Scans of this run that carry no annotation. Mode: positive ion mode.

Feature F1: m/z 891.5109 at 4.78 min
strong (>30%): 263.1451 341.1874 360.1975
medium (5-30%): 86.0992 120.0847 136.0778 181.1014 195.1167 197.1308 211.1475 217.1380 233.1340 244.1317 245.1288 292.1328 308.2004 326.1767 336.1587 342.1880 361.2014 362.2010 421.1747 491.2693 537.3068 620.3544 638.3576 681.4198 891.5071

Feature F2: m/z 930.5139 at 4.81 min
strong (>30%): 120.0830 143.1206 233.1321 261.1272 613.8114 614.3147 649.3310 649.8331 722.8685 734.3842 808.4211 844.9585 845.4635 930.5078
medium (5-30%): 171.1161 245.1915 261.1628 341.1872 614.8221 650.3322 709.3653 723.3669 734.8923 779.4095 807.9200 808.9138 845.9666 864.9693

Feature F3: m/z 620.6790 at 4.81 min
strong (>30%): 477.9977 540.0131 558.0246
medium (5-30%): 120.0834 143.1198 233.1323 289.9483 331.9577 351.9648 353.9593 393.9751 413.9834 415.9775 455.9948 476.0011 541.0157
weak (<5%): 125.9926 261.1274 287.9513 329.9626 333.9534 352.9508 373.9688 395.9740 444.7119 457.9916 478.9978 559.0273

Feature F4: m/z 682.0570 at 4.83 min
strong (>30%): 86.0997 136.0788 169.1368 183.1535 231.1747 259.1135 276.1030 280.1236 289.1240 307.1352 342.1500 370.1467 372.1628 382.1472 400.1586 418.1679 499.1906 511.1928 529.2015 547.2120
medium (5-30%): 70.0690 197.1321 211.1487 244.1006 292.1337 500.1930 530.2065 654.3868

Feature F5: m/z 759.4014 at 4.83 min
strong (>30%): 199.1117 227.1068 326.1770 491.2602
medium (5-30%): 70.0691 120.0844 166.0890 217.1360 228.1093 245.1340 265.1591 266.1613 298.1822 327.1793 422.7307 471.2326 473.2463 492.2614 712.3807 729.3781 735.3825 736.3862 747.3958 748.4003
weak (<5%): 200.1149 229.1214 440.7398 694.3727

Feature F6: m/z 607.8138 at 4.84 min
strong (>30%): 120.0837 166.0891 199.1121 217.1379 227.1075 228.1067 245.1331 264.1269 282.1388 297.1646 327.1779 345.1895 355.1725 396.1982 426.2090 444.2195 471.2325
medium (5-30%): 70.0680 169.1015 246.1344 265.1612 298.1691 316.1744 325.1616 373.1814 374.1838 408.2004 445.2279

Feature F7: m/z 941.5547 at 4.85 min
strong (>30%): 136.0786 181.1007 292.1349 421.1805 941.5553
medium (5-30%): 169.1369 183.1529 197.1323 211.1484 231.1748 258.1134 264.1390 275.1085 293.1378 310.2184 324.2344 422.1838 441.3161 615.8823 616.3845 617.3052 730.3910 730.9672 731.4686 825.9699 826.4710 882.5121 883.0148

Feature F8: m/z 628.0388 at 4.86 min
strong (>30%): 136.0786 181.1010 292.1342 421.1801
medium (5-30%): 70.0689 86.0996 137.0814 147.0481 155.0836 169.1368 182.1044 183.1527 197.1330 211.1484 231.1745 241.0863 258.0806 258.1141 264.1396 275.1081 280.1697 293.1369 310.2185 404.1535 422.1844 510.8130 598.8354 617.3057

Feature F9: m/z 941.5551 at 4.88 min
strong (>30%): 136.0788 181.1006 292.1345 341.1883 421.1805 941.5543
medium (5-30%): 169.1371 183.1537 197.1327 211.1482 231.1745 244.1342 258.1133 275.1085 293.1369 310.2183 324.2334 422.1829 441.3154 615.8828 617.3043 730.3865 730.9689 731.4702 825.9708 826.4694 882.5117 883.0186

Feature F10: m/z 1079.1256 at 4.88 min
strong (>30%): 327.1765 355.1720 357.1875 367.1713 385.1832 441.3163 483.2334 513.2441 612.2762 624.2790 642.2898 643.2937 1036.6008 1037.1036 1051.6068 1052.1108 1052.6113 1053.1161 1079.1278
medium (5-30%): 211.1475 230.1425 231.1752 730.9697 731.4698 1037.6050 1069.6171 1070.1189 1070.6249

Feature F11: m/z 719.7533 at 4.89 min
strong (>30%): 86.0999 183.1530 230.1430 231.1753 327.1769 355.1724 357.1878 367.1714 375.1977 385.1825 483.2351 612.2779 642.2889 643.2919 711.4116
medium (5-30%): 70.0692 194.1216 196.1377 211.1482 248.1539 358.1890 403.1960 495.2304 513.2409 613.2825 624.2806 654.3875 712.4120

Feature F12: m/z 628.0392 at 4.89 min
strong (>30%): 136.0787 181.1012 231.1745 292.1352 421.1791
medium (5-30%): 70.0698 86.1005 118.0886 120.0820 137.0815 169.1357 183.1520 197.1313 211.1474 227.1085 258.0844 258.1135 264.1400 275.1086 293.1383 404.1546 422.1839 467.2852 496.8096 510.8108 560.3432 617.3041 626.4021

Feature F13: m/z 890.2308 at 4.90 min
strong (>30%): 244.1336 341.1887
medium (5-30%): 120.0841 147.0800 197.1311 227.1072 230.1192 245.1217 278.1567 296.1671 296.2041 298.1826 326.1777 331.1658 342.1904 343.1942 395.2375 395.2707 455.2737 475.2307 491.2359 526.2796 583.3345 584.3337 626.3649 707.4179 725.4326 726.4372

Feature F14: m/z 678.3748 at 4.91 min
strong (>30%): 199.1118 227.1075 621.3649 622.3664
medium (5-30%): 70.0691 120.0835 166.0895 217.1384 228.1097 245.1345 259.1588 265.1606 287.1564 298.1835 311.1850 326.1772 359.7131 360.2140 423.2603 434.2282 451.2543 471.2343 491.2610 492.2619 522.3298 550.3248 593.3666 594.3696

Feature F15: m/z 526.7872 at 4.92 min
strong (>30%): 120.0835 217.1382 219.1527 227.1067 245.1329
medium (5-30%): 70.0687 103.0575 121.0873 141.1062 166.0896 169.1001 199.1115 218.1411 220.1552 228.1106 246.1377 247.1486 248.1521 288.1790 316.1728 318.1875 326.1782 374.1801 415.2418 471.2329 473.2474 491.2650
weak (<5%): 265.1604

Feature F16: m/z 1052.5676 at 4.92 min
strong (>30%): 326.1780 491.2603 735.3870 736.3896 1052.5674
medium (5-30%): 120.0842 217.1378 219.1546 227.1069 245.1296 247.1491 316.1723 318.1875 415.2418 471.2327 473.2498 492.2633 534.3193 562.3132 563.3170 570.3054 571.3054 737.3911 788.4140 806.4279 807.4283 887.4832 888.4862

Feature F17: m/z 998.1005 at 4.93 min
strong (>30%): 249.1658 258.1137 277.1606 405.2217 441.3164 534.2675 998.1000
medium (5-30%): 101.0741 136.0789 169.1371 183.1534 211.1489 230.1189 231.1759 292.1352 310.2193 314.1775 341.1883 406.2245 421.1808 506.2727 535.2694 730.3934 730.9664 731.4694 843.4799 882.5140 883.0170

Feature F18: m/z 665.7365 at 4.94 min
strong (>30%): 86.0993 101.0742 136.0790 169.1381 197.1326 231.1754 249.1649 258.1131 277.1610 292.1348 405.2231 534.2668
medium (5-30%): 70.0699 181.1023 183.1542 211.1491 230.1180 232.1792 240.1029 241.0867 250.1669 310.2176 355.1684 406.2290 421.1816 510.8167 511.3180 535.2690

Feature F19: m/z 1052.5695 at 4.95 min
strong (>30%): 227.1081 245.1208 326.1782 360.2003 491.2603 492.2652 735.3828 736.3917 1052.5643
medium (5-30%): 120.0851 217.1375 247.1488 296.2030 314.1815 341.1902 342.1925 415.2429 471.2365 562.3120 570.3058 583.3403 638.3560 806.4299 807.4216 887.4843 941.0295 941.5322 1032.6316

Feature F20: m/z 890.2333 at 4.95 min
strong (>30%): 244.1347 341.1888
medium (5-30%): 110.0744 120.0837 147.0786 245.1340 251.1557 278.1552 296.1666 314.1776 326.1773 342.1920 367.2427 395.2378 473.2254 491.2359 526.2813
weak (<5%): 126.0596 173.1321 195.1181 201.1292 211.1506 217.1279 343.1959 488.2623 527.2664 583.3284 586.3146

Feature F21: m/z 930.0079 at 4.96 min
strong (>30%): 314.1784
medium (5-30%): 110.0744 126.0579 173.1316 183.1531 211.1482 217.1239 244.1348 251.1444 279.1393 281.1566 299.1662 309.1512 315.1813 317.1766 326.1761 341.1899 342.1908 363.1855 365.2008 380.1898 392.1959 410.2049 583.3365 908.9904 909.4914 916.2548 916.5018

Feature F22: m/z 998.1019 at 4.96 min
strong (>30%): 244.1341 249.1659 258.1122 314.1781 341.1906 405.2222 534.2681 998.1004
medium (5-30%): 101.0739 136.0786 183.1548 197.1329 203.1087 211.1489 216.1043 217.1241 230.1174 231.1048 231.1752 245.1229 277.1610 292.1330 342.1956 360.2009 421.1786 441.3151 535.2738 730.9714

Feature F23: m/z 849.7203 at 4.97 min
strong (>30%): 244.1355 341.1900 365.2014
medium (5-30%): 110.0757 120.0834 130.0526 136.0809 147.0813 183.1536 195.1166 211.1479 217.1359 223.1580 245.1366 251.1537 278.1551 296.1632 342.1915 347.1858 351.2128 366.2039 367.2426 395.2355 450.2871 478.2860 479.2885 526.2852 688.4263

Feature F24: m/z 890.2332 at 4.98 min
strong (>30%): 173.1324 201.1283 314.1784 341.1900
medium (5-30%): 110.0751 174.1350 187.1485 195.1177 211.1506 215.1436 217.1238 244.1359 251.1547 284.1651 296.1685 302.1771 315.1809 342.1927 363.1856 397.2530
weak (<5%): 86.1001 120.0829 147.0794 183.1548 202.1302 235.1239 395.2378 473.2203

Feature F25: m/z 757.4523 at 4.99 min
strong (>30%): 86.1006 169.1379 183.1531 211.1488 230.1439 231.1760 277.1989 305.1932 307.2101 317.1933 325.2210 335.2046 353.2156 498.2712 711.4074 725.3649 755.3817
medium (5-30%): 136.0791 194.1214 248.1553 258.1158 292.1353 421.1832 441.3170 453.7361 468.2579 596.3251 626.3311

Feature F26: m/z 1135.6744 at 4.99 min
strong (>30%): 230.1445 277.1978 305.1929 307.2103 317.1930 335.2037 341.1883 353.2148 441.3191 498.2756 596.3202 626.3345 725.3690 737.3677 755.3807 756.3831 1094.7004 1108.1583 1108.6609 1109.1627 1109.6649 1126.1697 1126.6731 1135.6722
medium (5-30%): 421.1818 468.2596 726.3688 1127.1692

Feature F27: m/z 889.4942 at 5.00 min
strong (>30%): 173.1333 314.1788 341.1895
medium (5-30%): 86.1000 110.0748 120.0836 174.1365 183.1523 187.1481 201.1284 211.1514 215.1445 217.1239 244.1345 251.1536 266.1326 284.1689 296.1713 302.1769 315.1809 342.1912 363.1838 397.2520
weak (<5%): 339.2095 367.2423 526.2870 573.3283 886.4965

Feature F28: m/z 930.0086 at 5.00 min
strong (>30%): 314.1788 341.1904
medium (5-30%): 110.0746 120.0834 136.0787 147.0819 173.1326 187.1487 197.1351 201.1282 211.1503 217.1255 226.1232 244.1348 245.1359 251.1439 281.1552 299.1667 315.1822 317.1826 326.1789 342.1929 363.1855 392.1961 410.2048 583.3380 909.2422 916.5048

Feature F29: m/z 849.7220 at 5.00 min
strong (>30%): 244.1356 341.1903 365.2037
medium (5-30%): 110.0733 120.0836 126.0607 183.1550 197.1318 200.1420 211.1474 217.1373 227.1091 235.1249 245.1356 251.1582 296.1673 324.1617 339.2089 340.1693 342.1921 347.1877 366.2062 367.2033 377.2267 395.2394 478.2885 526.2816 527.2886

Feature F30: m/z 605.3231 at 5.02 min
strong (>30%): 120.0848 245.1919 339.2113 355.1049 410.2496
medium (5-30%): 86.1005 101.0746 121.0886 183.1535 188.0754 211.1498 228.1757 278.1378 297.0977 325.0913 327.1084 337.0920 340.2151 345.1212 356.1646 356.6648 363.1316 373.1154 422.1515 452.1596 535.2297 557.3232 565.2445

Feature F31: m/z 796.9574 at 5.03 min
strong (>30%): 188.0754 205.1022 211.1494 292.1365 402.1873 420.1977 586.3146 743.4285
medium (5-30%): 86.0989 101.0750 159.0976 183.1543 216.1041 242.1553 293.1393 324.2368 336.1631 403.1778 447.2608 452.2972 473.2264 491.2381 556.3055 604.3260 744.4322 766.4436 769.9406 770.4437

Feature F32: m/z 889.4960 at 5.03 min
strong (>30%): 173.1326 201.1283 217.1270 244.1364 314.1780 341.1912
medium (5-30%): 70.0698 110.0732 174.1340 183.1542 187.1497 195.1176 211.1489 215.1436 245.1371 251.1458 263.1479 284.1710 299.1678 302.1796 309.1537 315.1839 317.1796 340.1698 342.1955 360.2005 526.2827 583.3370

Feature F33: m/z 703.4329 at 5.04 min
strong (>30%): 86.0999 136.0790 181.1015 199.1844 227.1805 231.1760 292.1362 421.1814 647.3559
medium (5-30%): 70.0691 118.0906 169.1371 183.1539 197.1337 211.1490 230.1189 258.1143 275.1070 293.1390 390.2479 405.2232 407.2764 441.3168 518.3076 534.2651 648.3574 654.3838 683.4111

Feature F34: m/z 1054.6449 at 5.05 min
strong (>30%): 136.0788 199.1844 227.1800 292.1358 421.1815 441.3172 518.3086 647.3542 1054.6445
medium (5-30%): 181.1019 211.1494 231.1764 258.1131 324.2361 341.1901 390.2483 405.2233 407.2749 422.1851 534.2692 619.3571 648.3588 730.9684 731.4734 843.4812 939.0585 939.5573 956.5709

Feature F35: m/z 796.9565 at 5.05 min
strong (>30%): 188.0744 205.1016 211.1485 292.1374 402.1871 420.1967 586.3107 743.4228
medium (5-30%): 86.0998 110.0748 159.0967 183.1535 216.1017 242.1549 251.1539 324.2333 329.1897 336.1635 447.2579 456.2577 473.2270 491.2324 527.2628 556.3029 604.3225 744.4243 770.4411 770.9431

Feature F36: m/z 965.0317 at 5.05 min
strong (>30%): 120.0844 314.1814 323.1786 341.1899 392.2040 491.2740 526.2867 640.3792 641.3832
medium (5-30%): 110.0755 136.0787 159.1208 226.1242 244.1356 245.1217 295.1488 313.1558 326.1796 342.1888 365.1998 382.2176 395.2361 410.2105 473.2246 509.2868 527.2614 527.2966 543.3241

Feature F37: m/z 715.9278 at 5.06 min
strong (>30%): 188.0749 205.1017 292.1357 365.2015 393.2464 478.2884 688.4301
medium (5-30%): 110.0747 159.0952 183.1542 211.1487 216.1024 227.1093 242.1571 251.1554 293.1405 324.2358 347.1896 366.2043 393.7483 402.1847 420.1976 449.7911 450.2912 479.2915 575.3428 689.4322 691.4120

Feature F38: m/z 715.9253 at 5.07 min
strong (>30%): 188.0746 205.1008 292.1351 365.1998 478.2873 688.4272
medium (5-30%): 86.0996 110.0734 159.0954 183.1525 211.1479 227.1063 242.1533 251.1544 293.1364 324.2350 347.1898 366.2032 393.2438 393.7448 402.1858 420.1939 450.2918 452.2971 479.2914 506.3311 575.3379 689.4312

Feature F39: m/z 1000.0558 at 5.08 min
strong (>30%): 245.1189 583.3352
medium (5-30%): 169.1362 197.1326 246.1202 296.2016 308.1992 309.1503 327.1584 340.1679 341.1895 342.1880 355.1653 378.2061 408.2206 409.2480 426.2314 427.2803 453.2547 455.2746 472.2978 486.2815 555.3382 584.3351 638.3644 639.3653 827.4459 828.4536

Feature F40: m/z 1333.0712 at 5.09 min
strong (>30%): 245.1178 583.3345 827.4448
medium (5-30%): 246.1189 340.1704 342.1916 355.1697 373.1774 395.2721 453.2550 455.2742 472.2999 584.3348 638.3650 682.4109 828.4443 1032.6259 1033.6349
weak (<5%): 308.2014 409.2508 427.2813 456.2734 486.2777 555.3392 585.3431 829.4473 926.5168 933.5556

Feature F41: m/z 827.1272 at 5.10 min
strong (>30%): 199.1116 227.1069 296.2011 308.2013 326.1767 342.1852 455.2710 475.2319 583.3339 584.3339 638.3636
medium (5-30%): 120.0835 150.0620 169.1380 197.1313 217.1379 245.1230 249.1302 336.1618 354.1725 409.2536 427.2793 472.3024 476.2371 537.3128 620.3524 639.3677 809.4390

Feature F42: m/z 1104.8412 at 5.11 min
strong (>30%): 341.1879
medium (5-30%): 244.1332 245.1334 342.1920 395.2357 488.2600
weak (<5%): 120.0840 195.1165 204.0918 251.1494 279.1396 281.1541 296.1650 299.1655 317.1768 526.2814 673.3502

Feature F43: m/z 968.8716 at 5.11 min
strong (>30%): 201.1264 227.1065 245.1197 300.1965 326.1772 340.1690 341.1872 342.1879 453.2546 455.2725 475.2289 583.3350 584.3373 638.3601
medium (5-30%): 120.0845 169.1357 173.1318 197.1317 199.1105 226.1218 244.1332 296.2020 392.1986 395.2664 476.2328 640.3761 761.3969 797.4213

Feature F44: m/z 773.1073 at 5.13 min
strong (>30%): 200.1423 227.1062 228.1386 342.1844 455.2731 475.2297 583.3333 638.3602
medium (5-30%): 70.0684 86.0991 120.0825 136.0783 150.0613 169.1356 183.1185 199.1119 228.1118 245.1338 249.1302 308.2021 326.1761 368.2119 472.3007 486.2791 537.3135 555.3401 584.3313 620.3497

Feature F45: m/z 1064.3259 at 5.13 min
strong (>30%): 341.1874
medium (5-30%): 147.0795 173.1306 201.1274 244.1330 245.1366 284.1669 302.1745 342.1895 395.2357 488.2590
weak (<5%): 120.0821 195.1157 278.1558 296.1665 343.1914 397.2510 498.2819 526.2805 638.3585 673.3513

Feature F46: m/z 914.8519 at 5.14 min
strong (>30%): 227.1055 326.1765 340.1658 342.1870 453.2539 475.2297 583.3325 584.3375 638.3621 653.3714
medium (5-30%): 197.1323 199.1113 226.1226 249.1322 296.2013 298.1814 341.1827 425.2592 455.2726 472.3004 476.2341 537.3084 540.2877 635.3587 636.3502 654.3738 809.4316 908.4999

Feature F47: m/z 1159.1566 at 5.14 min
strong (>30%): 227.1065 326.1764 475.2293 583.3326 1057.5564
medium (5-30%): 199.1102 249.1312 308.2023 341.1882 342.1875 409.2509 455.2726 476.2327 477.2314 537.3181 584.3400 585.2747 603.2952 638.3639 639.3677 809.4368 865.4886 908.5008 933.5607 1032.6265 1033.6320 1058.5546 1059.5602

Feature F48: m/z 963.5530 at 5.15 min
strong (>30%): 86.0995 120.0828 136.0784 169.1360 183.1529 197.1308 211.1483 227.1074 231.1726 245.1196 292.1336 299.2113 310.2178 341.1830 441.3117 583.3339 615.8824 798.4313 798.9327 871.9677 872.4707 928.5124 929.0121 929.5128
medium (5-30%): 129.1036 461.2711 730.9671 731.4669

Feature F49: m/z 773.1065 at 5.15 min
strong (>30%): 199.1101 200.1426 227.1076 228.1391 249.1315 342.1859 455.2733 475.2303 583.3314 584.3378 638.3599
medium (5-30%): 86.0996 120.0830 136.0795 150.0614 155.1203 169.1392 183.1537 195.1162 217.1360 245.1319 326.1766 409.2527 472.3004 476.2300 486.2846 593.8132 639.3586

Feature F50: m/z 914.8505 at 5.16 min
strong (>30%): 227.1067 326.1756 340.1658 453.2523 455.2731 475.2288 583.3325 584.3322 638.3636 653.3714
medium (5-30%): 150.0598 173.1324 197.1317 199.1104 226.1204 245.1312 249.1323 296.2050 341.1844 342.1855 425.2558 472.2996 476.2304 620.3485 635.3598 654.3765 809.4267 908.5074

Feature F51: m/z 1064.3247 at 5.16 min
strong (>30%): 341.1872
medium (5-30%): 120.0819 173.1307 201.1271 244.1328 245.1337 342.1898 395.2333 488.2580 526.2806
weak (<5%): 147.0782 195.1160 215.1416 284.1629 296.1620 302.1742 673.3472

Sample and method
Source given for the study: food metagenome
MS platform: maXis
Study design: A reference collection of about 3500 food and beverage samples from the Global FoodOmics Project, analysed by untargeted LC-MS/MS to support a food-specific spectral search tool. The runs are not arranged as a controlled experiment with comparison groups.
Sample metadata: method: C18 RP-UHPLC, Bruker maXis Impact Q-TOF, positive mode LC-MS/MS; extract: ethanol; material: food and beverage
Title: Global Foodomics dataset 3500
